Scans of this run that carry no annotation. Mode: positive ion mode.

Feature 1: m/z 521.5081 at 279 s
507.502 | 100
470.283 | 83
498.500 | 72
325.015 | 64
363.872 | 59
157.124 | 58
197.007 | 57
333.856 | 54
519.296 | 54
186.116 | 53
223.020 | 53
445.990 | 53
221.112 | 51
508.013 | 51
166.101 | 50
211.999 | 50
250.939 | 50
247.099 | 49
372.010 | 49
451.491 | 47
242.945 | 45
245.932 | 45
291.092 | 45
307.006 | 45
327.072 | 44
395.485 | 44
274.853 | 43
459.063 | 43

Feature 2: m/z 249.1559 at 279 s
136.071 | 100
121.029 | 45
137.080 | 28
137.097 | 28
217.019 | 27
202.079 | 22
203.117 | 21
186.958 | 21
208.020 | 20
172.096 | 19
207.052 | 18
224.919 | 18
160.041 | 16
230.082 | 13
136.160 | 10

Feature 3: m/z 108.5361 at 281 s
78.001 | 100
99.128 | 66
98.025 | 38
106.943 | 30
99.063 | 21

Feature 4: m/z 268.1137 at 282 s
165.071 | 100
172.091 | 83
252.045 | 73
173.099 | 63
243.145 | 54
195.079 | 51
100.081 | 48
226.010 | 48
129.993 | 46
167.089 | 45
95.065 | 44
141.047 | 42
226.040 | 39
201.993 | 38
208.200 | 29
266.196 | 29
216.851 | 28
187.101 | 17
151.853 | 5
205.199 | 5
253.110 | 5
254.738 | 5

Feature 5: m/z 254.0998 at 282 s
172.096 | 100
254.100 | 52
239.145 | 32
214.117 | 29
218.036 | 23
237.132 | 20
229.986 | 20
215.122 | 19
158.018 | 18
213.928 | 18
174.150 | 17
232.086 | 17
237.941 | 17
194.997 | 16
186.108 | 15
159.016 | 14
193.924 | 13
212.004 | 13
209.051 | 13
195.967 | 11
239.166 | 8
145.968 | 8
216.817 | 6

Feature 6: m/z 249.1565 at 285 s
136.072 | 100
87.044 | 69
216.905 | 49
247.143 | 47
168.137 | 42
171.096 | 40
144.987 | 37
163.106 | 36
139.039 | 35
101.114 | 34
227.061 | 32
186.002 | 30
232.917 | 28
183.064 | 27
121.029 | 24
233.141 | 20
247.115 | 17
80.947 | 15
218.892 | 8
229.121 | 4
235.073 | 4

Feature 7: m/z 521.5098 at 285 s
507.499 | 100
432.420 | 72
133.085 | 70
264.067 | 70
272.140 | 62
498.490 | 61
375.004 | 59
414.420 | 58
473.202 | 58
197.062 | 57
248.928 | 57
210.938 | 56
360.056 | 55
505.167 | 55
210.113 | 54
259.948 | 51
453.944 | 51
395.980 | 50
515.966 | 50
332.904 | 48
385.467 | 48
386.960 | 48
421.093 | 48
351.247 | 47
450.473 | 46
503.889 | 46
331.871 | 45
383.168 | 44

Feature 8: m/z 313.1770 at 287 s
149.068 | 100
162.006 | 59
230.136 | 54
270.951 | 53
279.167 | 51
313.175 | 50
90.089 | 46
205.074 | 46
295.132 | 44
105.034 | 43
195.964 | 42
284.952 | 39
311.116 | 39
128.114 | 38
143.061 | 37
252.861 | 36
275.199 | 36
255.060 | 33
198.043 | 32
107.083 | 31
237.101 | 29
203.908 | 28
236.031 | 28
243.900 | 26
245.991 | 26
189.122 | 23
134.825 | 4
268.964 | 4

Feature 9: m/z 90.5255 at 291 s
88.022 | 100
79.016 | 50
88.520 | 34
78.791 | 29
84.339 | 26
87.002 | 24
90.523 | 23

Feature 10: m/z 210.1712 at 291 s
175.093 | 100
107.088 | 58
114.089 | 56
168.077 | 56
168.955 | 53
171.969 | 53
106.061 | 51
195.118 | 47
84.961 | 45
169.180 | 44
150.072 | 43
155.144 | 43
193.171 | 42
100.097 | 41
193.100 | 40
99.990 | 39
161.890 | 32
144.999 | 26
196.850 | 24

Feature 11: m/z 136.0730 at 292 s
136.074 | 100
126.027 | 41
121.036 | 28
117.954 | 25
119.060 | 20

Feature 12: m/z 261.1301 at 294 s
261.129 | 100
203.040 | 25
245.772 | 17
226.882 | 16
164.001 | 15
135.049 | 14
140.983 | 13
115.999 | 13
171.016 | 13
173.016 | 12
203.991 | 12
238.024 | 11
248.131 | 11
162.006 | 10
253.032 | 10
244.002 | 10
208.915 | 10
130.081 | 9
232.025 | 9
156.005 | 9
237.095 | 9
105.034 | 8
113.059 | 8
143.995 | 8
252.943 | 8
179.016 | 7
142.012 | 6
202.890 | 4

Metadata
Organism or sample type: Pan troglodytes
Acquired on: maXis
Preparation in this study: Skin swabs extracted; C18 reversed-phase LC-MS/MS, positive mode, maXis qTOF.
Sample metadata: method: C18 reversed-phase, positive mode, maXis; material: skin swab
Data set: Skin of the Hadza - C18-LC-MS/MS Positive Polarity
Tags: food, honey, plants, environment
